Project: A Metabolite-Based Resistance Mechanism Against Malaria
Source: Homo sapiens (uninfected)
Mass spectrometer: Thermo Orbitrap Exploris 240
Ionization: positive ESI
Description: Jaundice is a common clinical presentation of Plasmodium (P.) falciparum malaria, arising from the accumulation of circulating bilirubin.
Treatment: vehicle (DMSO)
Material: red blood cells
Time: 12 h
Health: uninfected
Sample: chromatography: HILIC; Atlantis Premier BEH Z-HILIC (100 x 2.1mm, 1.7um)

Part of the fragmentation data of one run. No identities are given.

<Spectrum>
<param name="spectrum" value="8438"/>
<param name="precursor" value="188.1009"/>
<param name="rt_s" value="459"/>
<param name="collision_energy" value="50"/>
<mzs>142.0961 125.0691 129.0637 101.0693 97.0741 134.0531</mzs>
<intensities>100.0 60.3 55.7 36.4 30.5 27.4</intensities>
</Spectrum>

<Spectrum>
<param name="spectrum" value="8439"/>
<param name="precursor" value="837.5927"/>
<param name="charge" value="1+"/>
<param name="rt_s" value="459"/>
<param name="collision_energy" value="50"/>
<mzs>122.9246 206.8859 290.8474 381.4581 401.4839 267.9950</mzs>
<intensities>100.0 79.4 54.6 38.7 37.3 33.9</intensities>
</Spectrum>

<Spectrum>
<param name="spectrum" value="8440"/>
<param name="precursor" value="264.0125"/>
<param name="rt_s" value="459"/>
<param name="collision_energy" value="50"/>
<mzs>74.4915 222.5985 77.3521 76.5304 140.2653 154.4632 186.5179 84.8708 80.2821</mzs>
<intensities>100.0 94.7 83.4 79.2 79.2 77.4 77.4 77.1 76.3</intensities>
</Spectrum>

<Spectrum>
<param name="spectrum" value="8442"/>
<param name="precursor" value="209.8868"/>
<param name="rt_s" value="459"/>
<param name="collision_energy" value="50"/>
<mzs>96.0927 125.2436 127.0831 72.6909 60.7887 72.1385 88.1468 158.9246</mzs>
<intensities>100.0 91.9 79.5 78.2 75.0 74.6 74.3 72.0</intensities>
</Spectrum>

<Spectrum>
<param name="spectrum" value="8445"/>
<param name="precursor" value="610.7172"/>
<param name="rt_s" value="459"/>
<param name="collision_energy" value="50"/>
<mzs>122.9246 123.7614 78.8742 147.8321</mzs>
<intensities>100.0 88.9 81.7 79.4</intensities>
</Spectrum>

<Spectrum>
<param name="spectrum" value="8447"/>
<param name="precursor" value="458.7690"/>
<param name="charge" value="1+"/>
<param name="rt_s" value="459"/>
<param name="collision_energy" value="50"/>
<mzs>122.9244 206.8858</mzs>
<intensities>100.0 20.0</intensities>
</Spectrum>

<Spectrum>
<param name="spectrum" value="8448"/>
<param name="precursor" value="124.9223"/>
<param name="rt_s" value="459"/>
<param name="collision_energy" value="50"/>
<mzs>40.9612 124.9227</mzs>
<intensities>100.0 1.9</intensities>
</Spectrum>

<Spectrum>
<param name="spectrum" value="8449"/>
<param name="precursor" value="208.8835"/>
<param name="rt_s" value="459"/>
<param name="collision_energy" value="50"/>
<mzs>124.9224 122.9243 58.1316 136.9797 93.8303</mzs>
<intensities>100.0 46.4 4.3 3.9 3.7</intensities>
</Spectrum>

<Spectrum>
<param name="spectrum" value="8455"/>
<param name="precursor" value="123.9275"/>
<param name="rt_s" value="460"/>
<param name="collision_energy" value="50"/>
<mzs>40.9614 94.1416 55.5432 51.2693 65.6394 58.9300</mzs>
<intensities>100.0 82.1 82.1 77.8 76.8 71.1</intensities>
</Spectrum>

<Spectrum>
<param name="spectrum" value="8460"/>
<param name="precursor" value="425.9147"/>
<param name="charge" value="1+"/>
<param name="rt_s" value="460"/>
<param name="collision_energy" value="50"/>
<mzs>257.9901 55.2219 63.4012 94.5275 90.7819 196.1633 178.3111 210.3783</mzs>
<intensities>100.0 74.5 67.2 65.2 64.2 63.9 63.0 58.4</intensities>
</Spectrum>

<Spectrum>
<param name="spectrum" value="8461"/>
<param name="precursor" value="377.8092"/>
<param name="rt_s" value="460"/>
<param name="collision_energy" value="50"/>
<mzs>215.5986 122.9766 51.7266 166.9790 76.7228 162.9080 152.2092</mzs>
<intensities>100.0 93.6 86.4 85.9 84.6 80.9 80.8</intensities>
</Spectrum>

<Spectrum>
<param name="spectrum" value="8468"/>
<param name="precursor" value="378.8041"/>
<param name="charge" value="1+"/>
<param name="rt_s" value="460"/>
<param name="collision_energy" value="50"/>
<mzs>124.9224 328.5175 78.6222 339.0501 65.0364</mzs>
<intensities>100.0 59.8 54.0 53.0 52.6</intensities>
</Spectrum>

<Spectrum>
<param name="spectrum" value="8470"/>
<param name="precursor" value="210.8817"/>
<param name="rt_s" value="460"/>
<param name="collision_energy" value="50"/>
<mzs>124.9230 64.2603 75.2676</mzs>
<intensities>100.0 56.0 44.1</intensities>
</Spectrum>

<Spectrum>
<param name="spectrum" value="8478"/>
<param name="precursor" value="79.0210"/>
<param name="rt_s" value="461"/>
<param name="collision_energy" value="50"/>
<mzs>79.0210 63.9978</mzs>
<intensities>100.0 20.3</intensities>
</Spectrum>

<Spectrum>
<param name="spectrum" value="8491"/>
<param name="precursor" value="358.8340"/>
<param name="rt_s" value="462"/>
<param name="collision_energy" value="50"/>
<mzs>90.3369 202.3291 65.5156 74.4133 51.8135 92.3247</mzs>
<intensities>100.0 93.3 88.1 87.4 86.6 84.2</intensities>
</Spectrum>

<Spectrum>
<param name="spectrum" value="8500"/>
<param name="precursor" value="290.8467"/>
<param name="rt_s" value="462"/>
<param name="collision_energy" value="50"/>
<mzs>122.9244</mzs>
<intensities>100.0</intensities>
</Spectrum>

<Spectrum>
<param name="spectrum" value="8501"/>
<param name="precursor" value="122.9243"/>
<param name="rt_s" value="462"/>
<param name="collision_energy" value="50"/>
<mzs>122.9248 51.9761 44.4902 63.7271</mzs>
<intensities>100.0 22.3 19.3 18.9</intensities>
</Spectrum>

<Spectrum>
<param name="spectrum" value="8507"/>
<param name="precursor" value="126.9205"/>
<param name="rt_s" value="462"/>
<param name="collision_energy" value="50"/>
<mzs>40.9612 53.4412 92.6722 111.3271 70.2020 94.7624</mzs>
<intensities>100.0 11.4 11.2 10.6 10.5 9.5</intensities>
</Spectrum>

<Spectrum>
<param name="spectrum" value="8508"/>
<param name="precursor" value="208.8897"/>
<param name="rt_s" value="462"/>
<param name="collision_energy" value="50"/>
<mzs>124.9226 122.9243 120.6883 62.1556 135.0534 62.2445</mzs>
<intensities>100.0 45.0 4.3 4.1 4.0 4.0</intensities>
</Spectrum>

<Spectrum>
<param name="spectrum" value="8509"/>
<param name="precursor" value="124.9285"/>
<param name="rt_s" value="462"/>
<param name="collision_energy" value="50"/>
<mzs>40.9612</mzs>
<intensities>100.0</intensities>
</Spectrum>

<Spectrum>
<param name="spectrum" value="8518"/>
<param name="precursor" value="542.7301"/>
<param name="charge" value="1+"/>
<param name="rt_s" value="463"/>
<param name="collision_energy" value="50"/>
<mzs>122.9244 206.8857 290.8464</mzs>
<intensities>100.0 46.9 3.4</intensities>
</Spectrum>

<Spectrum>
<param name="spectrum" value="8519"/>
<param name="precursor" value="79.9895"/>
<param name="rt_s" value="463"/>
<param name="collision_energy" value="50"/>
<mzs>62.8365 44.2565 76.5946 67.4052</mzs>
<intensities>100.0 97.0 94.6 93.9</intensities>
</Spectrum>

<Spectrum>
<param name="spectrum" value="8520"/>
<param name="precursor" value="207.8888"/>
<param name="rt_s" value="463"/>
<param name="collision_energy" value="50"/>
<mzs>123.9279 46.6856 122.9241 95.3006</mzs>
<intensities>100.0 60.4 59.6 56.6</intensities>
</Spectrum>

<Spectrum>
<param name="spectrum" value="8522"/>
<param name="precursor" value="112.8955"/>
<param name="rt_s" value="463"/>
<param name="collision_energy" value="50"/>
<mzs>112.8957 96.0812 70.0651</mzs>
<intensities>100.0 99.3 80.3</intensities>
</Spectrum>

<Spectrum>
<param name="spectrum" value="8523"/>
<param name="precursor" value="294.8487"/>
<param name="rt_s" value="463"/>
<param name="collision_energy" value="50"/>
<mzs>124.9225 122.9248 126.9207 103.3630 177.7435</mzs>
<intensities>100.0 33.3 18.1 7.9 7.7</intensities>
</Spectrum>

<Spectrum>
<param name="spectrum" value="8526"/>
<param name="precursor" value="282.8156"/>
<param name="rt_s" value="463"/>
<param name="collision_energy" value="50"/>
<mzs>99.7933 114.8927 93.5611 154.4376 81.1110 56.5590 54.2557</mzs>
<intensities>100.0 95.4 89.7 79.1 78.8 74.1 71.7</intensities>
</Spectrum>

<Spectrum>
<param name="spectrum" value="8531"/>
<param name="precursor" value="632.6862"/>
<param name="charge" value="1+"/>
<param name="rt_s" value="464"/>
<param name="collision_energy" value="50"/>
<mzs>124.9233 88.5565 81.3770 109.6987 74.1405 131.4735 94.5051</mzs>
<intensities>100.0 81.4 74.7 72.6 66.7 65.5 64.7</intensities>
</Spectrum>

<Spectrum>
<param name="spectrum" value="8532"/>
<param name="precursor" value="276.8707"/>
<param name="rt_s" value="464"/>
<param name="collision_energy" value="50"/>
<mzs>91.4831 98.6672 70.3265 163.8453 64.8448</mzs>
<intensities>100.0 98.0 93.4 92.2 84.5</intensities>
</Spectrum>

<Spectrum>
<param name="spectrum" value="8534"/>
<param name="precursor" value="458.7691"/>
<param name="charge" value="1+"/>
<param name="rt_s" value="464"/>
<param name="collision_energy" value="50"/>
<mzs>122.9243 206.8856</mzs>
<intensities>100.0 20.8</intensities>
</Spectrum>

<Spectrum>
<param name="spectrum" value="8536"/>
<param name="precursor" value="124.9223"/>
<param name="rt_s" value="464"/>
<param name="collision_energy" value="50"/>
<mzs>40.9612 124.9228</mzs>
<intensities>100.0 3.1</intensities>
</Spectrum>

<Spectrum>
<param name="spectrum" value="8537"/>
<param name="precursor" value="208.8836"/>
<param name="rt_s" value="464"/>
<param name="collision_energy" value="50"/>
<mzs>124.9224 122.9241 143.3711 94.5348</mzs>
<intensities>100.0 51.5 4.9 4.8</intensities>
</Spectrum>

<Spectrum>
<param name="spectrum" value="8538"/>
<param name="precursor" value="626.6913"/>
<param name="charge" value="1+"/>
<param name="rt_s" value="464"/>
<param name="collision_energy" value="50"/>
<mzs>122.9243 206.8856 290.8461 206.8608 217.8232 88.0318</mzs>
<intensities>100.0 59.7 10.5 2.3 1.5 1.4</intensities>
</Spectrum>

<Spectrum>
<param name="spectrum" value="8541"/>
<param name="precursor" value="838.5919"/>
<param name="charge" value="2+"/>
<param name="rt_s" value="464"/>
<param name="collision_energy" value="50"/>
<mzs>206.8853 290.8467 431.9924 224.3378 1002.1982 214.4522 277.3577 292.8472 1284.8447 421.1319 443.9689</mzs>
<intensities>100.0 97.2 65.6 65.0 63.8 62.9 61.8 61.5 61.0 57.2 55.9</intensities>
</Spectrum>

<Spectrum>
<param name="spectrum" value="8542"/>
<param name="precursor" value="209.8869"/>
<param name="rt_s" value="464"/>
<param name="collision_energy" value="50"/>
<mzs>173.3478 184.1699 71.6068 179.8148 55.4627 84.9816 49.6388</mzs>
<intensities>100.0 96.4 95.6 94.4 86.2 83.7 82.5</intensities>
</Spectrum>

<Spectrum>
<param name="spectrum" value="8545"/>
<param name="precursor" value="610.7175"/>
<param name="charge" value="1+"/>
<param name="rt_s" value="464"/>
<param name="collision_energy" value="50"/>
<mzs>421.4502 453.6810 520.7443 89.7295</mzs>
<intensities>100.0 96.8 88.1 77.7</intensities>
</Spectrum>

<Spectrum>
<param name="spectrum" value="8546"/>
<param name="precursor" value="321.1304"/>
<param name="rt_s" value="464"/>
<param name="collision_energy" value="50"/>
<mzs>208.7879 265.0288 90.0058 265.0688</mzs>
<intensities>100.0 92.1 90.6 86.7</intensities>
</Spectrum>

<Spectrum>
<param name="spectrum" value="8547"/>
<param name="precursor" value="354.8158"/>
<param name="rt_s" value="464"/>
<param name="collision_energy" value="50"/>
<mzs>128.5186 76.3090 60.7175 105.7761 208.5624</mzs>
<intensities>100.0 85.2 83.1 83.0 78.5</intensities>
</Spectrum>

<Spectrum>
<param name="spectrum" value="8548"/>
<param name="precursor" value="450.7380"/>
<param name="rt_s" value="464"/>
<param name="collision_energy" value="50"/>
<mzs>353.0388 105.6808 54.9917 107.8040 92.4205 50.2197</mzs>
<intensities>100.0 96.6 91.3 90.0 87.7 86.9</intensities>
</Spectrum>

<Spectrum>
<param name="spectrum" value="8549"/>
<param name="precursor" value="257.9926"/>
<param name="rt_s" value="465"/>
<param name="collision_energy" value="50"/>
<mzs>80.0118 133.6960 205.4245 84.0256 56.0035 51.8326</mzs>
<intensities>100.0 99.8 95.1 93.7 88.6 88.3</intensities>
</Spectrum>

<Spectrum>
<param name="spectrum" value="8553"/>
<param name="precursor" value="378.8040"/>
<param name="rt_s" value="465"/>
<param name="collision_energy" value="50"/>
<mzs>305.8242 238.4715 188.0839 236.7074</mzs>
<intensities>100.0 97.5 95.5 89.6</intensities>
</Spectrum>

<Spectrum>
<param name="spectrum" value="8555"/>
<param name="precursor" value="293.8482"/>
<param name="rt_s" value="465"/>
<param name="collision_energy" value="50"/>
<mzs>124.9229 269.2836 97.2076 145.7681 218.4486 136.8783 160.7538</mzs>
<intensities>100.0 53.3 51.9 49.8 45.8 43.6 41.4</intensities>
</Spectrum>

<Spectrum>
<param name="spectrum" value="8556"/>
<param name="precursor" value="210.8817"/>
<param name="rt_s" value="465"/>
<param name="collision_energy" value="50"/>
<mzs>112.4440 189.5356 47.4450</mzs>
<intensities>100.0 93.6 87.3</intensities>
</Spectrum>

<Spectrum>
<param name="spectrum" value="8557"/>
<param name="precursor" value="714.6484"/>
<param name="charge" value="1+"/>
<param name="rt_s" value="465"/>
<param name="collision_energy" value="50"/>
<mzs>122.9244 124.9232 208.8833 126.2544 75.6176</mzs>
<intensities>100.0 64.6 29.4 19.2 18.8</intensities>
</Spectrum>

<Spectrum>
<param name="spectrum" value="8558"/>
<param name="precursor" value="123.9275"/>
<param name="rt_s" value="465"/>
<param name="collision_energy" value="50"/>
<mzs>49.5337</mzs>
<intensities>100.0</intensities>
</Spectrum>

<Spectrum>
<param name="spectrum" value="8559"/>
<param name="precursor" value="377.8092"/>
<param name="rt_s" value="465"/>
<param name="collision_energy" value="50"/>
<mzs>191.5026 151.0769 288.8129 335.3194 132.5844 94.5613</mzs>
<intensities>100.0 99.0 96.7 89.6 88.9 75.7</intensities>
</Spectrum>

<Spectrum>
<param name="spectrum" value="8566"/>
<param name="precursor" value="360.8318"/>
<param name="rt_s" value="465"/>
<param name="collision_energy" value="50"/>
<mzs>91.0543 287.2156</mzs>
<intensities>100.0 58.3</intensities>
</Spectrum>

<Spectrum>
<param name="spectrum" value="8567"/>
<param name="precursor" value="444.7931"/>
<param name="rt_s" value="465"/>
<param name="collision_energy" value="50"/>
<mzs>111.1385 60.4179 213.2917 66.3197</mzs>
<intensities>100.0 84.8 76.8 76.4</intensities>
</Spectrum>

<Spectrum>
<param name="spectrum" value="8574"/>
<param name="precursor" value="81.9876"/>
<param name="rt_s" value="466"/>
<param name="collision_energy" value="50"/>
<mzs>40.9612 40.8581</mzs>
<intensities>100.0 10.1</intensities>
</Spectrum>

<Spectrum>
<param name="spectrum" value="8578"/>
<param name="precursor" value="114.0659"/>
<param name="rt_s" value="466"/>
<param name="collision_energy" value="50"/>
<mzs>114.0664 44.0494</mzs>
<intensities>100.0 99.2</intensities>
</Spectrum>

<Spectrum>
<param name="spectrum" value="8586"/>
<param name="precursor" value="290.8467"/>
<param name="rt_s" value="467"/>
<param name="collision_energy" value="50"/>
<mzs>122.9244 158.5249 65.4270 108.8239 203.0871 131.6962</mzs>
<intensities>100.0 1.5 1.4 1.3 1.2 1.2</intensities>
</Spectrum>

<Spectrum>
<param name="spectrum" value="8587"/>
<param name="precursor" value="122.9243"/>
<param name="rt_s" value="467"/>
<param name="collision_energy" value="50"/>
<mzs>122.9246 80.0497 76.0943 62.0300 72.0046</mzs>
<intensities>100.0 57.1 55.3 22.5 22.4</intensities>
</Spectrum>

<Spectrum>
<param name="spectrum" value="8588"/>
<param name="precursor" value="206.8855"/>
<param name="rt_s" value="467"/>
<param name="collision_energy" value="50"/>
<mzs>122.9245 62.1817 52.8287</mzs>
<intensities>100.0 4.4 3.1</intensities>
</Spectrum>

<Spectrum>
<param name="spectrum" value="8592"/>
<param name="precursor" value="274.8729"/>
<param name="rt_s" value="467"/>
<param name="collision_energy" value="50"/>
<mzs>122.9245 228.4240 63.5241 91.3478 51.6998 164.0112 52.0813 160.2332</mzs>
<intensities>100.0 64.7 29.7 29.7 28.4 27.2 27.1 25.4</intensities>
</Spectrum>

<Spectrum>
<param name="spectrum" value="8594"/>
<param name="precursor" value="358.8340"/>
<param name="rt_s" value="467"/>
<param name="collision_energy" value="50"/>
<mzs>122.9253 241.0196 94.6706 66.8016 135.7106 89.0598 106.7995 272.3490</mzs>
<intensities>100.0 77.1 72.3 61.8 60.6 59.7 59.4 55.3</intensities>
</Spectrum>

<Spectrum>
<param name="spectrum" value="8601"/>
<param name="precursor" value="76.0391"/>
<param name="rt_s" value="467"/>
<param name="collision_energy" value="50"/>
<mzs>64.2703 45.6916 50.5210 41.7945 59.5325</mzs>
<intensities>100.0 92.8 91.6 91.5 91.4</intensities>
</Spectrum>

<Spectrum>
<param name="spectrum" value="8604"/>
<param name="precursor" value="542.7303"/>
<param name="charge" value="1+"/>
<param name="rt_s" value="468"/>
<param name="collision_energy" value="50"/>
<mzs>122.9244 206.8854 281.9214 78.5531 81.2841 250.5519 133.6047 186.7412 81.3275 83.1716</mzs>
<intensities>100.0 41.5 3.8 3.6 3.3 3.2 3.1 3.0 3.0 2.9</intensities>
</Spectrum>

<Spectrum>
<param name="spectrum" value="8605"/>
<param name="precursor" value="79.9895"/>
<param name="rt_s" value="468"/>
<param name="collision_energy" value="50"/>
<mzs>61.3188 70.1125 61.5286 66.8147 74.9525</mzs>
<intensities>100.0 72.3 70.1 69.6 68.4</intensities>
</Spectrum>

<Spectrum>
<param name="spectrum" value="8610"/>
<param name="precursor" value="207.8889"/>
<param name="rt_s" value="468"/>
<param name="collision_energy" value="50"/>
<mzs>75.1033 193.2411 89.9719 104.9707</mzs>
<intensities>100.0 96.1 92.2 82.5</intensities>
</Spectrum>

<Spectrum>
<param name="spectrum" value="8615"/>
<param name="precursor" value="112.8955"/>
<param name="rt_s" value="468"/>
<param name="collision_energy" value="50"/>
<mzs>70.0650 96.0806 112.8957 80.8689</mzs>
<intensities>100.0 96.2 25.0 12.5</intensities>
</Spectrum>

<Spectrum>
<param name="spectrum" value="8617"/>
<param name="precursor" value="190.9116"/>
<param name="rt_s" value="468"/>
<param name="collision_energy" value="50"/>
<mzs>76.8946 91.4170 130.4336 50.3683 136.3778 52.5637</mzs>
<intensities>100.0 99.3 92.0 91.4 88.1 82.3</intensities>
</Spectrum>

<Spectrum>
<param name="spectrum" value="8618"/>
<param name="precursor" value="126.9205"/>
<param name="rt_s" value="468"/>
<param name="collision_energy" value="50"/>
<mzs>73.0356 40.9613 78.0603</mzs>
<intensities>100.0 99.7 86.1</intensities>
</Spectrum>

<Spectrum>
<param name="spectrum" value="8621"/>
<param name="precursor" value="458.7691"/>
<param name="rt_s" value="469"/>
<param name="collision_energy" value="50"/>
<mzs>122.9245 206.8869 314.4565 91.0327 70.2891</mzs>
<intensities>100.0 21.3 7.6 7.3 6.9</intensities>
</Spectrum>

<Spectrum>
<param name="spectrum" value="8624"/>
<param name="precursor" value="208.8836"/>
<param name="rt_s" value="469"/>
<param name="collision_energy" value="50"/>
<mzs>47.1095 60.1654</mzs>
<intensities>100.0 89.9</intensities>
</Spectrum>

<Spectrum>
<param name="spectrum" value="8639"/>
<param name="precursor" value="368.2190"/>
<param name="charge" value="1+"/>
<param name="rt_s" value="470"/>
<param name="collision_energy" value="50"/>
<mzs>173.6544 97.8259 51.6010 51.2957 125.1986 115.9814 74.2822</mzs>
<intensities>100.0 96.0 88.1 86.9 84.7 84.4 83.7</intensities>
</Spectrum>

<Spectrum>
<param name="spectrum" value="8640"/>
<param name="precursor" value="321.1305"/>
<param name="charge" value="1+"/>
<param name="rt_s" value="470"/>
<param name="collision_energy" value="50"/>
<mzs>228.4293 321.1324 68.2195 60.0108 311.5796 88.7624 178.5490 130.6593 79.0471</mzs>
<intensities>100.0 79.9 75.0 74.8 71.4 71.0 65.5 62.5 62.3</intensities>
</Spectrum>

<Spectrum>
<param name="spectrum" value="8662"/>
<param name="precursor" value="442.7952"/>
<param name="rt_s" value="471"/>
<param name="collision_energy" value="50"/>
<mzs>117.4534 122.9250 151.3322</mzs>
<intensities>100.0 98.7 81.2</intensities>
</Spectrum>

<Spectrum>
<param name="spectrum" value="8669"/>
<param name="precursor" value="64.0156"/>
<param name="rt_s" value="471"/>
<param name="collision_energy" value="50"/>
<mzs>46.8120 56.8640</mzs>
<intensities>100.0 93.8</intensities>
</Spectrum>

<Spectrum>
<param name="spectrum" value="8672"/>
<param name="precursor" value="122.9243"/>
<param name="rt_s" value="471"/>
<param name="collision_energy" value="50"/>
<mzs>76.0943 80.0496 71.9416</mzs>
<intensities>100.0 67.5 28.0</intensities>
</Spectrum>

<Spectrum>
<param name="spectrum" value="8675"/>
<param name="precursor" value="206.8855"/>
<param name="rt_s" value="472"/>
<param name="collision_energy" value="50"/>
<mzs>122.9246 79.1460 48.6805 47.8301 124.8040 148.9783 79.1519</mzs>
<intensities>100.0 40.6 38.9 35.5 35.4 34.7 33.3</intensities>
</Spectrum>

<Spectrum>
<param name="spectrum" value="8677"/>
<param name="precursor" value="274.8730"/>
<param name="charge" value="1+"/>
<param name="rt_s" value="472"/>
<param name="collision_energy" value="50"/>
<mzs>122.9248 95.0530 255.6759 152.1575 61.7569</mzs>
<intensities>100.0 36.5 36.4 35.3 32.2</intensities>
</Spectrum>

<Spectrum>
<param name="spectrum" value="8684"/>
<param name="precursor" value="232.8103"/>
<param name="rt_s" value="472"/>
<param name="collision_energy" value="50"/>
<mzs>117.1101 226.4421 52.0534 87.5085 62.9436 97.5981</mzs>
<intensities>100.0 95.3 89.9 78.7 76.6 75.0</intensities>
</Spectrum>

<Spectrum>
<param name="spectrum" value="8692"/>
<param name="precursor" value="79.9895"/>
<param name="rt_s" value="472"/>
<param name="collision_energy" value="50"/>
<mzs>62.2269</mzs>
<intensities>100.0</intensities>
</Spectrum>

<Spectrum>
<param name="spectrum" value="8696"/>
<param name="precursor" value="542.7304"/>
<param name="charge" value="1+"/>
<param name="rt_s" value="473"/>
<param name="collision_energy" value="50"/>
<mzs>122.9246 206.8862 151.3829 205.7881 159.5170 182.5052</mzs>
<intensities>100.0 46.4 25.6 25.6 25.5 23.1</intensities>
</Spectrum>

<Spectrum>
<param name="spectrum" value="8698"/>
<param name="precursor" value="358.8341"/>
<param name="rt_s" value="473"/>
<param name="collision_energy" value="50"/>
<mzs>204.7829 164.9073 163.0507 163.0709</mzs>
<intensities>100.0 98.2 94.5 92.5</intensities>
</Spectrum>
